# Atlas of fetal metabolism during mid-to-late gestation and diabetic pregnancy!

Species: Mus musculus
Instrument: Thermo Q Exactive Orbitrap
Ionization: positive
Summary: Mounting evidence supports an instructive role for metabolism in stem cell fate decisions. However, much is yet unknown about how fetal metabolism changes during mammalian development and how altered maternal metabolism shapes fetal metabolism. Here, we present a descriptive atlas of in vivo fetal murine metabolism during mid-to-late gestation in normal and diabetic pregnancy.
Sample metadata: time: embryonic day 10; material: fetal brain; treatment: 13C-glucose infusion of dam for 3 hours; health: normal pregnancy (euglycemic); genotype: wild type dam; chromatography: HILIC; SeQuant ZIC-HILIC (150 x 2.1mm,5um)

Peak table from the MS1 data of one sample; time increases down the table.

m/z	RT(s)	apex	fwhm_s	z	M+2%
112.051	459	2.9e4	19	-	-
237.063	459	2.8e4	9	-	-
426.047	459	2.7e4	16	-	-
507.052	459	2.3e4	13	-	-
473.119	462	1.9e5	19	1	-
169.058	462	1.6e5	22	-	-
147.053	462	1.4e5	16	-	-
156.127	462	1.1e5	28	-	-
156.069	462	9.5e4	19	-	-
204.134	462	5.4e4	16	-	-
161.128	462	4.9e4	19	-	-
87.056	462	4.7e4	19	-	-
382.037	462	3.9e4	13	-	-
219.174	462	3.4e4	32	-	-
167.034	462	3.3e4	19	-	-
90.092	462	2.4e4	19	-	-
74.024	462	1.7e4	13	-	-
155.042	465	2.4e5	19	-	-
157.074	465	1.7e5	31	-	-
220.081	465	1.3e5	19	1	-
550.159	465	5.0e4	12	-	-
391.284	465	3.4e4	35	-	-
185.032	465	3.4e4	12	-	-
252.144	465	2.2e4	19	-	-
219.097	468	1.6e5	15	-	-
433.105	468	1.1e5	12	-	-
346.046	468	6.2e4	12	-	-
265.023	468	4.6e4	12	-	-
87.045	468	3.9e4	16	-	-
245.113	468	3.6e4	16	-	-
266.123	468	3.3e4	12	-	-
311.145	468	2.2e4	12	-	-
228.123	468	1.9e4	16	-	-
315.158	471	2.2e5	19	-	-
519.178	471	1.0e5	12	-	-
294.094	471	9.7e4	22	-	-
233.076	471	9.5e4	16	-	-
616.175	471	8.7e4	69	-	-
657.273	471	3.9e4	15	-	-
427.150	471	3.8e4	16	-	-
383.217	471	3.3e4	25	-	-
288.074	474	2.4e5	19	1	20
331.069	474	9.9e4	15	-	-
360.150	474	8.2e4	60	-	-
238.045	474	7.9e4	25	-	-
148.012	477	2.6e5	22	1	23
359.147	477	1.7e5	34	-	-
98.983	477	1.7e5	12	-	-
149.117	477	1.4e5	16	-	-
513.138	477	1.2e5	19	-	-
148.039	477	1.2e5	28	-	-
421.110	477	1.1e5	16	-	-
148.035	477	6.5e4	22	-	-
109.060	477	5.7e4	19	-	-
471.139	477	5.7e4	19	-	-
71.072	477	4.7e4	13	-	-
148.047	477	3.8e4	22	-	-
102.055	480	2.4e5	22	-	-
148.066	480	1.9e5	22	-	-
184.035	480	1.7e5	22	-	-
149.058	480	1.3e5	19	-	-
202.070	480	1.1e5	22	-	-
184.027	480	7.9e4	22	-	-
203.114	480	7.9e4	19	-	-
339.107	480	6.8e4	13	-	-
433.330	480	6.0e4	217	-	-
103.059	480	5.1e4	28	-	-
361.154	480	4.8e4	31	-	-
164.092	480	4.6e4	198	-	-
799.239	480	4.4e4	25	-	-
97.992	480	4.1e4	92	-	-
298.096	480	3.6e4	47	-	-
104.062	480	3.4e4	25	-	-
78.047	480	3.1e4	28	-	-
297.588	483	2.2e5	19	-	-
378.123	483	1.8e5	19	-	-
578.226	483	1.4e5	16	-	-
86.096	483	1.3e5	13	-	-
212.064	483	8.1e4	38	-	-
104.106	483	7.3e4	13	-	-
91.784	483	6.4e4	16	-	-
307.575	483	6.2e4	19	-	-
331.126	483	6.0e4	13	-	-
80.973	483	6.0e4	22	-	-
422.204	483	5.3e4	25	-	-
130.047	483	5.0e4	22	-	-
150.074	483	4.1e4	25	-	-
160.097	483	4.1e4	92	-	-
423.182	483	3.9e4	34	-	-
166.107	483	3.6e4	67	-	-
102.092	483	3.2e4	31	-	-
148.041	487	2.4e5	25	1	27
168.043	487	1.4e5	22	-	-
164.074	487	7.6e4	19	-	-
170.042	487	7.1e4	34	-	-
71.073	487	6.4e4	16	-	-
318.047	487	5.2e4	19	-	-
351.109	487	5.2e4	22	-	-
88.113	487	3.7e4	50	-	-
402.154	490	1.9e5	31	-	-
404.161	490	1.3e5	25	-	-
246.079	490	1.0e5	44	-	-
403.157	490	9.3e4	25	-	-
148.067	490	8.7e4	31	-	-
359.168	490	7.5e4	13	-	-
336.139	490	6.3e4	16	-	-
264.054	490	5.6e4	44	-	-
473.137	490	5.1e4	31	-	-
377.150	490	4.4e4	25	-	-
136.051	493	2.1e5	9	-	-
367.125	493	1.9e5	13	-	-
159.076	493	1.2e5	22	-	-
158.044	493	1.1e5	25	-	-
123.040	493	1.0e5	102	-	-
162.131	493	9.1e4	16	-	-
417.142	493	7.0e4	25	-	-
285.119	493	6.3e4	19	-	-
345.142	493	5.2e4	16	-	-
106.087	493	3.2e4	164	-	-
373.163	496	1.6e5	19	1	-
212.126	496	1.4e5	26	-	-
249.053	496	1.1e5	16	-	-
428.178	496	1.0e5	13	-	-
148.109	496	8.4e4	16	-	-
263.049	496	7.9e4	47	-	-
156.097	496	7.8e4	86	-	-
284.032	496	7.4e4	19	-	-
200.031	496	7.2e4	13	-	-
185.103	496	7.0e4	31	-	-
339.092	496	5.4e4	13	-	-
198.037	496	4.4e4	16	-	-
111.056	496	4.3e4	45	-	-
250.093	496	4.1e4	16	-	-
161.128	496	4.0e4	16	-	-
134.004	496	1.9e4	13	-	-
250.051	499	8.7e4	39	-	-
238.092	499	5.9e4	19	-	-
137.055	499	5.7e4	16	-	-
271.103	499	4.8e4	16	-	-
88.040	499	4.7e4	35	-	-
116.034	499	3.8e4	16	-	-
163.133	499	3.7e4	486	-	-
456.200	499	3.3e4	13	-	-
83.061	499	1.9e4	22	-	-
236.073	499	1.8e4	29	-	-
125.038	499	1.7e4	32	-	-
156.056	502	8.2e4	19	-	-
195.003	502	7.5e4	13	-	-
156.130	502	6.7e4	29	-	-
365.105	502	6.4e4	19	-	-
156.070	502	6.0e4	29	-	-
156.083	502	5.8e4	32	-	-
158.081	502	5.5e4	48	-	-
560.078	502	3.2e4	16	-	-
134.081	502	3.1e4	19	-	-
235.080	502	2.7e4	29	-	-
302.063	502	2.6e4	16	-	-
206.066	502	2.1e4	194	-	-
290.268	502	1.4e4	340	-	-
186.160	506	9.0e4	19	-	-
156.025	506	8.8e4	45	-	-
431.072	506	6.2e4	16	-	-
156.100	506	6.0e4	26	-	-
282.118	506	4.7e4	19	-	-
306.075	506	4.6e4	19	-	-
156.082	506	4.2e4	16	-	-
260.087	506	3.6e4	16	-	-
176.031	506	3.5e4	13	-	-
190.047	506	3.2e4	13	-	-
417.090	506	3.1e4	16	-	-
156.103	506	2.4e4	39	-	-
112.051	506	2.0e4	16	-	-
310.113	506	1.9e4	13	-	-
561.196	506	1.7e4	13	-	-
156.088	506	1.4e4	26	-	-
201.112	506	1.3e4	162	-	-
107.071	506	1.0e4	19	-	-
212.176	509	1.4e5	55	-	-
212.131	509	1.2e5	23	-	-
172.072	509	8.3e4	19	-	-
340.027	509	8.2e4	32	-	-
164.055	509	4.2e4	19	-	-
257.150	509	3.4e4	72	-	-
132.102	509	2.4e4	293	-	-
132.066	509	2.1e4	164	-	-
284.196	509	1.7e4	29	-	-
243.137	509	1.6e4	32	-	-
171.138	509	1.6e4	42	-	-
199.169	509	1.5e4	466	-	-
262.004	509	1.5e4	19	-	-
189.123	509	1.1e4	23	-	-
118.073	509	9.9e3	39	-	-
395.108	512	1.9e5	16	-	-
445.060	512	1.1e5	16	-	-
216.014	512	1.1e5	20	-	-
634.113	512	6.6e4	13	-	-
325.043	512	6.3e4	23	1	-
483.045	512	5.5e4	13	-	-
262.039	512	2.7e4	19	-	-
237.996	512	2.3e4	20	-	-
445.112	512	1.9e4	13	-	-
316.065	512	1.9e4	13	-	-
143.081	512	1.8e4	473	-	-
342.069	512	1.6e4	13	-	-
195.016	512	1.5e4	13	-	-
228.232	512	1.4e4	445	-	-
223.096	512	1.3e4	155	-	-
104.059	512	1.1e4	32	-	-
166.086	512	1.1e4	201	-	-
625.114	515	2.6e5	20	1	25
195.042	515	2.4e5	26	-	-
212.013	515	1.7e5	45	-	-
290.020	515	1.6e5	16	-	-
168.029	515	1.4e5	36	-	-
212.087	515	1.3e5	32	-	-
819.123	515	1.3e5	16	1	19
611.098	515	1.1e5	20	1	-
614.108	515	8.0e4	20	1	-
630.071	515	7.6e4	20	1	26
213.040	515	7.4e4	16	-	-
215.094	515	6.3e4	42	-	-
260.053	515	5.7e4	20	-	-
613.104	515	5.4e4	20	-	-
212.033	515	5.2e4	13	-	-
146.027	515	5.1e4	33	-	-
615.153	515	4.7e4	16	-	-
628.125	515	4.4e4	20	1	50
639.072	515	4.3e4	13	-	-
841.104	515	4.2e4	16	-	-
431.046	515	3.3e4	20	-	-
249.999	515	3.2e4	20	-	-
519.178	515	3.1e4	29	-	-
631.134	515	3.1e4	16	-	-
315.106	515	3.1e4	16	-	-
617.179	515	2.9e4	35	-	-
616.115	515	2.9e4	16	-	-
275.038	515	2.7e4	16	-	-
519.126	515	2.7e4	13	-	-
180.087	515	2.5e4	39	-	-
822.132	515	2.3e4	13	-	-
312.002	515	2.3e4	16	-	-
257.042	515	2.0e4	16	-	-
175.082	515	1.9e4	23	-	-
433.053	515	1.8e4	23	-	-
176.066	515	1.8e4	16	-	-
491.032	515	1.7e4	16	-	-
257.168	515	1.5e4	39	-	-
348.070	515	1.5e4	29	-	-
104.043	515	1.5e4	32	-	-
189.113	515	1.3e4	180	-	-
197.037	515	1.2e4	39	-	-
157.122	515	1.1e4	460	-	-
191.066	519	1.2e5	19	-	-
139.018	519	9.8e4	51	-	-
122.081	519	7.0e4	479	-	-
227.223	519	4.9e4	29	-	-
272.087	519	4.8e4	23	-	-
240.142	519	4.6e4	472	-	-
450.018	519	3.1e4	16	-	-
382.200	519	2.9e4	29	-	-
318.129	519	2.3e4	29	-	-
196.080	519	2.2e4	42	-	-
246.133	519	1.9e4	36	-	-
136.097	519	1.9e4	20	-	-
652.052	519	1.7e4	16	-	-
116.107	519	1.7e4	36	-	-
89.071	519	1.4e4	36	-	-
256.006	519	1.3e4	13	-	-
233.026	519	1.3e4	23	-	-
226.107	519	1.3e4	142	-	-
290.098	519	1.3e4	13	-	-
143.040	519	1.2e4	23	-	-
235.092	522	1.9e5	20	1	-
315.158	522	1.9e5	39	1	-
164.067	522	1.2e5	42	1	15
212.136	522	3.7e4	42	-	-
214.014	522	3.0e4	16	-	-
180.045	522	2.8e4	36	-	-
217.154	522	2.7e4	13	-	-
342.202	522	2.5e4	29	-	-
261.120	522	2.0e4	16	-	-
365.206	522	1.5e4	197	-	-
164.008	525	2.6e5	16	-	-
353.061	525	1.6e5	13	-	-
353.113	525	1.0e5	13	-	-
382.133	525	3.7e4	20	-	-
171.087	525	3.4e4	36	-	-
212.108	525	3.0e4	16	-	-
422.125	525	2.7e4	13	-	-
327.007	525	2.7e4	200	-	-
172.097	525	2.1e4	473	-	-
165.113	525	1.5e4	201	-	-
104.099	525	1.1e4	26	-	-
95.061	525	9.1e3	181	-	-
283.045	528	2.4e5	13	-	-
262.103	528	2.0e5	16	1	-
212.127	528	1.4e5	26	-	-
212.058	528	9.6e4	29	-	-
184.099	528	8.1e4	19	-	-
268.102	528	6.7e4	20	-	-
276.155	528	4.5e4	16	-	-
205.035	528	3.8e4	13	-	-
248.076	528	3.5e4	29	-	-
169.024	528	3.2e4	16	-	-
142.044	528	2.9e4	16	-	-
142.948	528	2.8e4	10	-	-
191.110	528	1.9e4	172	-	-
160.133	528	1.0e4	86	-	-
186.124	528	9.8e3	320	-	-
118.100	528	9.4e3	19	-	-
151.086	528	8.3e3	70	-	-
459.902	532	2.1e5	10	-	-
221.076	532	6.0e4	16	-	-
240.003	532	3.5e4	10	-	-
210.061	532	3.5e4	16	-	-
481.883	532	3.4e4	10	-	-
90.092	532	3.3e4	50	-	-
557.878	532	2.9e4	10	-	-
210.107	532	2.8e4	23	-	-
138.055	532	2.7e4	29	-	-
146.045	532	2.4e4	16	-	-
220.081	532	1.9e4	42	-	-
349.054	532	1.8e4	13	-	-
192.050	532	1.8e4	36	-	-
244.190	532	1.3e4	449	-	-
100.040	532	7.5e3	57	-	-
220.133	532	7.0e3	175	-	-
203.006	535	9.5e4	37	1	17
338.075	535	6.7e4	16	-	-
218.984	535	5.3e4	101	-	-
212.117	535	1.9e4	33	-	-
617.947	535	1.6e4	20	-	-
248.052	535	1.5e4	19	-	-
248.087	535	1.2e4	19	-	-
418.864	535	1.0e4	30	-	-
144.982	538	1.5e5	76	-	-
414.883	538	1.5e5	44	1	13
184.024	538	7.2e4	23	-	-
136.062	538	6.6e4	30	-	-
300.983	538	5.0e4	23	-	-
357.933	538	3.9e4	23	-	-
316.960	538	2.6e4	27	-	-
636.758	538	1.6e4	27	-	-
618.200	538	1.1e4	44	-	-
196.990	538	1.1e4	13	-	-
118.051	538	9.5e3	172	-	-
190.957	538	9.4e3	27	-	-
188.957	538	9.2e3	27	-	-
515.836	538	6.1e3	16	-	-
400.900	541	9.8e4	30	-	-
335.073	541	9.0e4	23	-	-
294.937	541	8.8e4	23	-	-
146.980	541	7.1e4	69	-	-
392.914	541	6.7e4	23	-	-
324.058	541	5.6e4	27	1	-
653.785	541	4.5e4	30	-	-
507.917	541	3.8e4	23	-	-
409.941	541	3.4e4	23	-	-
311.964	541	3.1e4	23	-	-
399.903	541	2.8e4	30	-	-
198.965	541	2.5e4	16	-	-
213.987	541	2.4e4	23	-	-
605.894	541	2.2e4	23	-	-
490.891	541	2.2e4	23	-	-
588.867	541	2.0e4	20	-	-
703.870	541	1.6e4	20	-	-
801.848	541	1.5e4	16	-	-
899.824	541	1.1e4	13	-	-
498.877	541	1.1e4	27	-	-
141.948	541	1.1e4	13	-	-
686.844	541	9.6e3	13	-	-
338.085	545	8.7e4	40	-	-
74.097	545	8.2e4	27	-	-
283.282	545	6.9e4	20	-	-
280.263	545	5.0e4	20	-	-
279.047	545	3.7e4	20	-	-
256.263	545	3.2e4	76	-	-
239.924	545	3.1e4	20	-	-
319.891	545	3.1e4	20	-	-
155.010	545	1.6e4	24	-	-
620.799	545	1.5e4	27	-	-
417.926	545	1.3e4	34	-	-
734.735	545	1.3e4	27	-	-
221.017	545	1.1e4	27	-	-
112.051	545	9.3e3	30	-	-
99.011	545	8.7e3	13	-	-
87.092	545	8.4e3	13	-	-
341.095	545	7.2e3	13	-	-
316.906	545	7.2e3	27	-	-
637.825	545	7.1e3	16	-	-
299.305	548	3.2e4	27	-	-
618.073	548	1.7e4	33	-	-
376.341	548	1.7e4	40	-	-
174.040	548	1.4e4	34	-	-
366.080	548	1.3e4	27	-	-
634.781	548	1.2e4	23	-	-
751.762	548	1.0e4	23	-	-
218.124	548	6.2e3	20	-	-
447.067	551	2.1e5	21	1	8
514.836	551	1.1e5	37	-	-
